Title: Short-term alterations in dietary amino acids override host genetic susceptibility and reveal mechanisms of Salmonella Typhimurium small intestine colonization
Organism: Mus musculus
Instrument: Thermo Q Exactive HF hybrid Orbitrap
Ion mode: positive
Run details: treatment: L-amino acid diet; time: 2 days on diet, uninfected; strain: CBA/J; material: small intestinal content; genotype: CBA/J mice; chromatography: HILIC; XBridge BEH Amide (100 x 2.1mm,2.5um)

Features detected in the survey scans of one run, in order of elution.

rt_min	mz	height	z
1.30	318.191	3.3e6	-
1.30	387.180	1.8e6	1
1.30	111.080	1.5e6	-
1.30	348.201	1.2e6	1
1.30	198.185	1.2e6	1
1.30	113.060	1.1e6	-
1.30	255.159	7.4e5	-
1.30	522.291	6.8e5	-
1.30	679.260	6.6e5	1
1.30	109.101	6.3e5	-
1.30	155.107	5.2e5	-
1.30	432.259	5.0e5	-
1.30	157.086	4.5e5	-
1.30	311.185	4.4e5	-
1.30	209.154	4.3e5	-
1.30	273.169	3.6e5	-
1.30	496.275	3.5e5	-
1.30	139.112	3.4e5	-
1.30	388.233	3.3e5	-
1.30	283.154	3.3e5	-
1.30	354.336	3.1e5	-
1.30	279.232	2.5e6	1
1.30	315.134	2.0e6	1
1.30	306.191	1.5e6	-
1.30	466.264	1.4e6	1
1.30	422.238	7.3e5	-
1.30	360.310	6.8e5	1
1.30	101.060	6.5e5	-
1.30	506.296	6.1e5	1
1.30	171.102	6.0e5	-
1.30	332.279	4.8e5	-
1.30	123.117	4.6e5	-
1.30	520.275	4.2e5	-
1.30	244.154	3.6e5	-
1.30	546.400	3.6e5	-
1.30	239.164	3.4e5	-
1.30	504.280	3.0e5	-
1.30	301.164	3.0e5	-
1.30	392.227	2.6e6	-
1.30	454.264	1.3e6	1
1.30	482.259	1.2e6	-
1.30	364.233	1.1e6	1
1.30	448.254	9.8e5	-
1.30	631.239	8.5e5	1
1.30	464.249	8.1e5	-
1.30	167.107	6.7e5	-
1.30	540.301	5.2e5	-
1.30	406.207	5.0e5	-
1.30	139.075	5.0e5	-
1.30	528.301	4.9e5	-
1.30	290.196	4.4e5	-
1.30	478.301	4.3e5	-
1.30	580.333	4.2e5	-
1.30	261.221	3.6e5	-
1.30	648.238	3.5e5	-
1.30	512.306	3.4e5	-
1.30	438.379	3.4e5	-
1.30	107.085	3.2e5	-
1.30	502.373	3.0e5	-
1.31	450.269	1.1e6	-
1.31	320.206	8.1e5	-
1.31	376.196	7.1e5	-
1.31	319.194	5.7e5	-
1.31	628.194	5.3e5	1
1.31	404.228	5.2e5	-
1.31	109.065	4.4e5	-
1.31	239.128	3.6e5	-
1.31	590.426	3.2e5	-
1.31	634.452	3.1e5	-
1.31	272.185	3.0e5	-
1.31	433.242	3.0e5	-
1.31	95.086	1.0e6	-
1.31	153.091	6.1e5	-
1.31	121.101	5.8e5	-
1.31	141.091	5.7e5	-
1.31	155.118	5.3e5	-
1.31	346.186	4.7e5	-
1.31	524.306	4.0e5	-
1.31	225.185	3.3e5	-
1.32	376.233	1.0e6	1
1.32	599.286	8.1e5	1
1.32	340.085	3.7e5	-
1.32	99.081	3.7e5	-
1.32	276.180	3.3e5	-
1.32	310.222	3.3e5	-
1.32	215.164	3.0e5	-
1.32	172.170	3.0e5	-
1.32	228.196	1.6e6	-
1.32	274.165	1.2e6	1
1.32	488.275	8.9e5	1
1.32	332.206	5.8e5	-
1.32	293.196	4.8e5	-
1.32	323.058	4.8e5	-
1.32	125.096	4.4e5	-
1.32	127.075	3.8e5	-
1.32	197.154	3.7e5	-
1.33	438.269	6.4e5	-
1.33	272.149	5.2e5	-
1.33	279.093	4.7e5	-
1.33	394.243	4.3e5	-
